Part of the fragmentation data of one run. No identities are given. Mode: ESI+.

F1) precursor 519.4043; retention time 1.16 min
strong (>30%): 184.0726 501.3156 519.3974
medium (5-30%): 104.1061 185.0781 389.3497 405.3016 422.3605 465.3695 473.3896 483.3879 501.3452 501.3917
weak (<5%): 323.2760

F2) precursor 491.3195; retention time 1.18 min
strong (>30%): 491.3221
medium (5-30%): 184.0716
weak (<5%): 104.1100 124.9957 166.0600 278.2240 345.2676 357.2701 377.2684 377.3144 431.2564 473.3626

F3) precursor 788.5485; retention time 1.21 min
strong (>30%): 256.2990
medium (5-30%): 788.5413

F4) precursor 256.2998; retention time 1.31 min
strong (>30%): 256.2994
medium (5-30%): 57.0735 60.0841
weak (<5%): 58.0686 71.0882 85.1029

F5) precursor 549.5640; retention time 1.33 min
strong (>30%): 184.0729 256.2986 549.5648
medium (5-30%): 185.0757 257.3027 258.3046
weak (<5%): 506.2304

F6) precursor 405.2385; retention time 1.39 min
strong (>30%): 129.0172 139.0034 185.0819 186.0826 187.0862 331.1635 405.2407
medium (5-30%): 130.0214 131.0235 157.0135 260.1599 261.1597 275.1024 363.2271

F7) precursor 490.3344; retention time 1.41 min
strong (>30%): 88.0767 88.1136
weak (<5%): 473.3654

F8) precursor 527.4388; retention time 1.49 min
strong (>30%): 527.4378
medium (5-30%): 59.0630 510.3818
weak (<5%): 104.1090 125.1101 184.0775 386.2872 478.3399 483.2560 484.2449 492.3770 502.3328 509.2943 510.3175

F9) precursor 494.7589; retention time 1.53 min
strong (>30%): 256.3018
medium (5-30%): 100.1160 184.0682 184.0799 257.2983 395.3289 431.1856 441.3842 458.3677 459.3596 476.2985 477.4012 479.3343
weak (<5%): 104.1066

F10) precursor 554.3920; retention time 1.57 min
strong (>30%): 496.3393
medium (5-30%): 184.0734 478.3294 554.3933
weak (<5%): 104.1074

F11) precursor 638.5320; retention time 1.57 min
strong (>30%): 638.5341
medium (5-30%): 100.1127 184.0731 478.2595 496.3454 534.2858 578.3940 580.3444 620.4017
weak (<5%): 521.4182 560.3590 578.3275 578.3721 621.4481

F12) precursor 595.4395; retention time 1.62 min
strong (>30%): 496.3398
medium (5-30%): 184.0729 478.3289
weak (<5%): 104.1071 535.2894

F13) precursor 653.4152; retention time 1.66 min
strong (>30%): 526.3032 595.3838 653.4174
medium (5-30%): 104.1091 184.0721 518.3222 522.3540 534.2927 577.1596 593.2501 594.3160
weak (<5%): 185.0752 594.3632 635.4216

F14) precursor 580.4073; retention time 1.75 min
strong (>30%): 522.3553
medium (5-30%): 184.0732 504.3448 580.4064
weak (<5%): 104.1073

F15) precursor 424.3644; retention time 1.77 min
strong (>30%): 407.2576 407.3372 424.3622
medium (5-30%): 89.0610 133.0834 149.0203 155.0091 208.1706 239.1486 253.2491 257.2553 304.2187 325.2915
weak (<5%): 71.0894

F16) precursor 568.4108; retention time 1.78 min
strong (>30%): 184.0733 510.3544
medium (5-30%): 568.4057
weak (<5%): 100.1126 492.3445 509.2627 523.3618

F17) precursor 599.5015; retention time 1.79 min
strong (>30%): 319.1954 599.4962
weak (<5%): 59.0642 512.3674

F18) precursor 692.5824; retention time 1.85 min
strong (>30%): 692.5780
medium (5-30%): 100.1129
weak (<5%): 184.0734 552.3202 557.4637 575.4648 593.4742 632.4308 634.4081 674.4453

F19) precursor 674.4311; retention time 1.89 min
strong (>30%): 674.4378
medium (5-30%): 184.0733 614.1815 616.1771
weak (<5%): 100.1135 557.1570 575.3912 614.3143 614.4091 615.2755 615.3101 632.1767 638.4266 639.4402

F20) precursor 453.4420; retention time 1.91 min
strong (>30%): 100.1128 336.3253 453.4398
medium (5-30%): 62.9841 83.0869 319.1959 354.2010 357.3157 417.3260 435.3582 436.3409
weak (<5%): 409.2031 418.3377 418.3478

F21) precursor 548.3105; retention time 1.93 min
strong (>30%): 548.3154
medium (5-30%): 104.1079 184.0731 489.2366 530.3601
weak (<5%): 86.0986 100.1138 124.9994 258.1093 365.3033 407.3147 488.3081 546.5688 546.6194

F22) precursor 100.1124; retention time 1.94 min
strong (>30%): 55.0576 83.0877 100.1143
weak (<5%): 53.0425

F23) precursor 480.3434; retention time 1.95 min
strong (>30%): 480.3440
medium (5-30%): 207.0330 223.0641 281.0523 297.0835 339.2916 355.0703 371.1010 463.1303
weak (<5%): 149.0448 184.0734 266.9991 445.1204 462.2970

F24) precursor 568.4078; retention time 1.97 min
strong (>30%): 510.3557
medium (5-30%): 184.0733 492.3449 568.4083
weak (<5%): 104.1075

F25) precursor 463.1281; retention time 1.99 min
strong (>30%): 223.0624 281.0504 297.0809
medium (5-30%): 149.0515 207.0343 265.0152 267.0021 341.0202 355.0535 355.0707 371.0864 371.1067
weak (<5%): 59.0633 149.0381

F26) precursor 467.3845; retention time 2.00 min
strong (>30%): 467.3859
medium (5-30%): 59.0631 404.3623 414.3472 432.3576 450.3654
weak (<5%): 279.2332 280.2396 386.3527 390.3443 403.3589 414.3248 449.3643 450.0834

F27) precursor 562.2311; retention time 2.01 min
strong (>30%): 100.1132 562.2353
weak (<5%): 55.0577 83.0879 284.3265 463.2485 491.3986 502.1013 509.4069 527.4183 527.4336 532.3339 532.3583 544.3965

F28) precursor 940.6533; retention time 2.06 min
strong (>30%): 532.3369 940.6606
medium (5-30%): 473.2641
weak (<5%): 880.5308 922.5468

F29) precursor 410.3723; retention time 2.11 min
strong (>30%): 410.3713
medium (5-30%): 59.0618 100.1149 375.3403
weak (<5%): 59.0849 132.1364 149.0297 311.2595 323.2048 333.1558 350.1773 350.2288 375.2433 392.3019

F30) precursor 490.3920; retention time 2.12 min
strong (>30%): 100.1129 310.1676
medium (5-30%): 83.0846 88.1137 329.2489 391.2868 437.3385 446.3426 447.2394 455.3427 473.3447 473.3673
weak (<5%): 405.3050 458.3276

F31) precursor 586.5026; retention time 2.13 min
strong (>30%): 281.2466 317.2675 533.4583 551.4653 569.4728 586.5010
medium (5-30%): 235.2030 245.2283 253.2148 263.2372 279.2313 299.2577 515.4436 523.4345

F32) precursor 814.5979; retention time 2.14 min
strong (>30%): 284.3310
weak (<5%): 754.4715

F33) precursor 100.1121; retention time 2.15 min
strong (>30%): 55.0582 83.0880 100.1146
weak (<5%): 53.0424

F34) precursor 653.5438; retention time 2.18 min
strong (>30%): 653.5416
medium (5-30%): 59.0637 295.1930 296.1972 551.4362 552.4382
weak (<5%): 184.0744 185.0753 186.0748 319.1945 573.4122 593.3986 593.4562 612.4530

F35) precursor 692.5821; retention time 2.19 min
strong (>30%): 692.5815
medium (5-30%): 100.1134 632.4327
weak (<5%): 184.0741 279.2331 574.4260 575.4627 593.4045 593.4656 593.5004 632.3317 634.4391 651.3971 656.4120

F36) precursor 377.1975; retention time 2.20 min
strong (>30%): 295.1959 377.1987
medium (5-30%): 256.9671 317.1888 336.2196
weak (<5%): 313.2026 317.0257 319.1956

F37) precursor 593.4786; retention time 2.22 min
strong (>30%): 593.4736
medium (5-30%): 558.4579 575.4655 576.4674
weak (<5%): 279.2338 295.1945 296.1997 319.1944 403.3603 533.3569 540.4552 552.4321 557.4363 557.4550

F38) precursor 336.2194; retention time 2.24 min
strong (>30%): 295.1967
weak (<5%): 221.1569 294.2452

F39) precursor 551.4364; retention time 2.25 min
strong (>30%): 295.1947 551.4355
medium (5-30%): 59.0626 184.0712 533.4587
weak (<5%): 100.1110 282.1885 452.3150 491.2917 491.3261 515.4384

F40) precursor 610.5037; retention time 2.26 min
strong (>30%): 279.2330 557.4547 575.4646 593.4746 610.5004
medium (5-30%): 277.2138 295.2271 403.3584 521.4265 539.4505
weak (<5%): 184.0723 315.2531 373.3486 401.3397

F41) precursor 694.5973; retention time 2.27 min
strong (>30%): 694.5980
medium (5-30%): 100.1136 579.5378
weak (<5%): 83.0863 184.0750 279.2354 574.4216 577.4821 595.4743 595.4974 634.4431 635.3251 636.4243 692.3898

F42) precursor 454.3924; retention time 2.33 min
strong (>30%): 454.3889
medium (5-30%): 401.3416 413.2697 419.3504 419.3680
weak (<5%): 85.0310 100.1136 293.2880 313.2909 377.3549 391.3595 395.1906 419.2491 436.3389

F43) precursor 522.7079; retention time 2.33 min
strong (>30%): 100.1142 184.0737 486.3981 487.3889 487.4227 504.3476
medium (5-30%): 104.1075 372.2893 459.2070 468.4032 504.4135
weak (<5%): 285.3230

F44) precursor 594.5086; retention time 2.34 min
strong (>30%): 559.4728 577.4847
medium (5-30%): 100.1123 215.1643 277.2197 279.2328 378.3356 403.3483 477.3940 523.4523 541.4647 558.4592 576.4708
weak (<5%): 435.3514

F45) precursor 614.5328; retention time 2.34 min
strong (>30%): 561.4819 579.4910 597.5029 614.5267
medium (5-30%): 279.2325 280.2315 281.2412 393.3667 405.3687 407.3792 436.3548 437.3537 543.4600
weak (<5%): 389.3409

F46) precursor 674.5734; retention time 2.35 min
strong (>30%): 184.0732 674.5688
medium (5-30%): 100.1127 491.3620 575.3967 614.4175 615.3541
weak (<5%): 483.3647 545.3190 614.1873 616.1585 616.1785 639.4564 657.4820

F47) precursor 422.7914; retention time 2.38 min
strong (>30%): 321.2115 323.2253 422.7900
medium (5-30%): 112.9908 162.9481 184.0740 192.9564 240.1005 296.0623 322.2150
weak (<5%): 104.1076 118.9175 208.0057 236.9898

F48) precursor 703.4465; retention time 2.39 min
strong (>30%): 703.4503
medium (5-30%): 184.0728 561.8264 562.3204 643.4221 659.4269
weak (<5%): 262.0779 510.7651 520.3818 524.3714 616.1832 644.3814 644.4104 686.4473

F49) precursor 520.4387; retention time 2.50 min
strong (>30%): 503.4092
medium (5-30%): 100.1153 184.0728 223.1672 239.1632 240.1621 251.2044 419.2307 449.3795 459.2210 467.3888 475.3005 485.3981 502.3300

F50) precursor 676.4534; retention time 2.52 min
strong (>30%): 616.1761 676.4537
medium (5-30%): 184.0732
weak (<5%): 100.1132 557.1594

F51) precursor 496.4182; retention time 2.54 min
strong (>30%): 479.3950 496.4192
medium (5-30%): 104.1062 133.0873 184.0718 283.1755 433.3694 478.3339
weak (<5%): 89.0620 100.1146 285.2770 313.2627 391.3511 418.3675

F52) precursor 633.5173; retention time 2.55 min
strong (>30%): 633.5176
medium (5-30%): 59.0630
weak (<5%): 184.0710 335.1894 337.2040 353.1993 355.2163 533.3337 534.3398 615.2454 616.4644

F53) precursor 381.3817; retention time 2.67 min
strong (>30%): 100.1138 321.2107 381.3839
medium (5-30%): 83.0851 127.0841 260.9587 282.1727 298.1783 339.2089
weak (<5%): 84.0837 195.0725 195.1119 216.9348 339.1734

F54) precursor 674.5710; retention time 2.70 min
strong (>30%): 674.5710
medium (5-30%): 100.1128
weak (<5%): 83.0877 184.0719 279.2307 491.3393 539.4457 557.4280 557.4470 575.4150 575.4643 596.4124 614.4153 616.1810

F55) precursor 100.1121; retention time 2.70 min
strong (>30%): 55.0579 83.0881 100.1147
weak (<5%): 53.0416

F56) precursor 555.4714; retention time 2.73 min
strong (>30%): 555.4713
medium (5-30%): 59.0629
weak (<5%): 83.0908 100.1144 324.3212 492.3621 495.2963 495.3597 511.1981

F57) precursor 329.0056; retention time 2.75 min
strong (>30%): 98.9855 174.9912 253.0000 329.0042
medium (5-30%): 176.9900 250.9958 270.1407 312.3005
weak (<5%): 80.9745 165.0423

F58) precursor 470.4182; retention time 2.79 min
strong (>30%): 100.1135 417.3710 435.3813 470.4173
medium (5-30%): 88.1109 207.1687 284.1688 389.3721 393.3239 399.3598 407.3857 435.3471 453.3843
weak (<5%): 155.0992

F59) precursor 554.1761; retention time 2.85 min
strong (>30%): 355.0689 371.1004
medium (5-30%): 207.0317 223.0630 266.9975 281.0491 297.0823 519.1384 537.1473 554.1733
weak (<5%): 73.0484 341.0146 429.0917 445.1186

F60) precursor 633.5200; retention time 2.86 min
strong (>30%): 633.5191
medium (5-30%): 59.0627 573.3695
weak (<5%): 335.1911 353.1929 353.2165 511.3071 513.3266 556.1599 597.4398 615.1477 616.1595 616.1876 616.4754

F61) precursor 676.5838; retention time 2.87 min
strong (>30%): 616.1747 676.5844
medium (5-30%): 100.1134 184.0735 557.1577 616.4249
weak (<5%): 83.0871 101.1114 279.2310 378.3262 425.2960 559.4633 577.4775 640.4636

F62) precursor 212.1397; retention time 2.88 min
strong (>30%): 84.0823 128.0465 170.0979 195.1200 212.1400
medium (5-30%): 89.0654 113.0645 125.0356 129.1382 153.1089 170.1333 170.1443 171.1192 177.1244

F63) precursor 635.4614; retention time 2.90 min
strong (>30%): 635.4552
medium (5-30%): 355.2159
weak (<5%): 59.0630 337.2040 353.1924 515.3304 617.4504 618.4274

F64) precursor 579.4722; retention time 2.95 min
strong (>30%): 579.4776
medium (5-30%): 59.0611 525.4650 543.4590 543.4837 561.4797
weak (<5%): 245.2287 279.2265 281.2265 301.2343 307.2572 407.3846 544.4774 561.5096

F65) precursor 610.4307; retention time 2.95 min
strong (>30%): 417.3725 610.4282
medium (5-30%): 151.0746 482.3723 557.3820
weak (<5%): 175.0764 441.3711 575.4761 593.4008

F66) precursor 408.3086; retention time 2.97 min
strong (>30%): 149.0228 221.1729 250.1779 391.2832 408.3064
medium (5-30%): 81.0208 167.0343 192.1384 206.1469 220.1675 248.1632 266.1703 362.3020 406.2957

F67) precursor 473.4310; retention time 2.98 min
strong (>30%): 88.0769 88.1128
medium (5-30%): 209.1740 244.1907 471.8855
weak (<5%): 59.0650

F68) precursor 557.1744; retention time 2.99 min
strong (>30%): 356.0676 357.0686 358.0708 372.1041 373.0960 374.0982 557.1703
medium (5-30%): 223.0634 224.0649 225.0584 268.9942 281.0501 282.0473 371.1025

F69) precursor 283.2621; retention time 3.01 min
strong (>30%): 102.9679 114.9618 171.0241
medium (5-30%): 127.0852 155.0783 162.9853 180.9762 196.1414 198.1238 223.0498 227.0797 238.1532 241.1585 265.1827

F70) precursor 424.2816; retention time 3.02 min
strong (>30%): 208.1715 239.1507 325.2855 407.3269 424.2807
medium (5-30%): 89.0609 100.1107 177.1123 180.1758 237.1525 323.2294 325.1820 325.2138 407.3473

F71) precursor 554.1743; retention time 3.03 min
strong (>30%): 355.0695 371.1010
medium (5-30%): 207.0320 223.0637 266.9983 281.0497 297.0794 519.1400 537.1448 554.1733
weak (<5%): 341.0230 429.0761 503.1056

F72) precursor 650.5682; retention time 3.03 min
strong (>30%): 650.5697
medium (5-30%): 100.1121 184.0738 370.1906 590.4195
weak (<5%): 83.0864 352.1762 370.2133 533.4591 551.4595 563.3771 587.4784 590.8460 615.4973

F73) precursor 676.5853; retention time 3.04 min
strong (>30%): 676.5846
medium (5-30%): 100.1128 616.1758
weak (<5%): 83.0865 101.1162 184.0736 557.1622 559.4586 559.4814 577.4767 616.1344 616.4375

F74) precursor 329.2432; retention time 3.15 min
strong (>30%): 329.2421
medium (5-30%): 98.9846 174.9909 176.9886 252.9974
weak (<5%): 80.9723 100.1133 101.0575 101.1114 250.9992 269.0852 269.1879 270.1443 312.2953

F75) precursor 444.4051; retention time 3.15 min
strong (>30%): 100.1129 324.2302
medium (5-30%): 59.0627 83.0869 309.2121 310.2126 323.2308 384.2515 384.2802
weak (<5%): 55.0578 325.2436 383.2449

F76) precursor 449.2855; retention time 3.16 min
strong (>30%): 367.2804 389.2570 449.2803
medium (5-30%): 59.0629 104.9913 315.2218 372.1081 432.3482
weak (<5%): 137.0216 356.0626 372.0946 389.3352 405.2744 431.3481

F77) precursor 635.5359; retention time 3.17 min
strong (>30%): 635.5275
medium (5-30%): 59.0630 329.2414 355.2127
weak (<5%): 351.3053 353.2005 357.1866 617.4619

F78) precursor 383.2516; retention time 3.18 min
strong (>30%): 323.2247 383.2510
medium (5-30%): 309.2090
weak (<5%): 341.2384

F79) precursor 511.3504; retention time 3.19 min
strong (>30%): 511.3500
medium (5-30%): 59.0625 184.0733
weak (<5%): 100.1144 101.1098 284.1766 370.3397 391.2616 412.2809 451.2375 451.3190 465.2491 466.3609 493.3399

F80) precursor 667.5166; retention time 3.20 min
strong (>30%): 667.5153
medium (5-30%): 309.2093 323.2202 607.4979
weak (<5%): 100.1096 184.0722 383.2498 563.2453 568.4706 607.4613

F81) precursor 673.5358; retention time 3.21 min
strong (>30%): 329.2428 574.4016 673.5282
medium (5-30%): 100.1108 367.2820
weak (<5%): 389.2541 613.4261 613.4418 613.4879

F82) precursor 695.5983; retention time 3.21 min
strong (>30%): 351.3077 580.5392 695.6002
medium (5-30%): 350.3053 635.4635
weak (<5%): 100.1145 635.4412

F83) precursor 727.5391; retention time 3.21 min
strong (>30%): 667.5135
medium (5-30%): 309.2110 323.2232 443.2722 607.4969
weak (<5%): 383.2492 383.2671 667.3218

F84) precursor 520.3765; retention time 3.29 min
strong (>30%): 520.3695
medium (5-30%): 100.1135
weak (<5%): 55.0577 83.0865 169.0257 184.0696 323.2224 363.1691 433.3441 462.3714 485.3970 502.3124 503.3043 503.4108

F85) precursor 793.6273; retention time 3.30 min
strong (>30%): 221.1747 250.1763 266.1694 408.3060 793.6190
medium (5-30%): 184.0767 222.1853 362.2927 391.2733 673.3711 733.3567 733.4039 733.4285 775.5508

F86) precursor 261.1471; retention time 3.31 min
strong (>30%): 98.9763 140.0024 159.0341
medium (5-30%): 59.0645 99.9811 141.0428 158.9988 159.9996 160.0369 201.0633 216.1118
weak (<5%): 141.0109 220.0925

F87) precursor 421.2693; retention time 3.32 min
strong (>30%): 112.9997 169.0275 421.2748
medium (5-30%): 240.9818 256.9984 314.0099 326.0430 338.1510 338.1894 361.2080
weak (<5%): 129.0166 154.9295 198.9537 256.9280

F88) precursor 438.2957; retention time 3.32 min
strong (>30%): 169.0265 421.2716
medium (5-30%): 112.9983 239.1474 438.2944
weak (<5%): 89.0601 100.1137 133.0864 149.0272 150.0273 393.2854 420.3626 421.3388 421.3591

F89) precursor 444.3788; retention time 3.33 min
strong (>30%): 59.0630 444.3770
medium (5-30%): 100.1149 315.1837 427.3060
weak (<5%): 185.1181 233.1835 299.1666 363.3545 381.3817 395.3069 399.2374 399.2614 427.3935

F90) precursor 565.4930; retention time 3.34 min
strong (>30%): 478.3907 565.4910
medium (5-30%): 88.1129 442.3694 460.3781
weak (<5%): 140.0694 414.3676 547.5052

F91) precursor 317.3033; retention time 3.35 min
strong (>30%): 256.9624
medium (5-30%): 57.0748 128.9547 136.9257 183.1242 196.9167 257.0441 263.2359 281.2405 299.2496
weak (<5%): 81.0722 88.1143 234.0946

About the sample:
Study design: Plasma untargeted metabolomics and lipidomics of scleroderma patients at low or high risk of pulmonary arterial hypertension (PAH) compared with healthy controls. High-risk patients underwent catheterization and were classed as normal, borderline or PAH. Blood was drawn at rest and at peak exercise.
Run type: pooled QC
Method: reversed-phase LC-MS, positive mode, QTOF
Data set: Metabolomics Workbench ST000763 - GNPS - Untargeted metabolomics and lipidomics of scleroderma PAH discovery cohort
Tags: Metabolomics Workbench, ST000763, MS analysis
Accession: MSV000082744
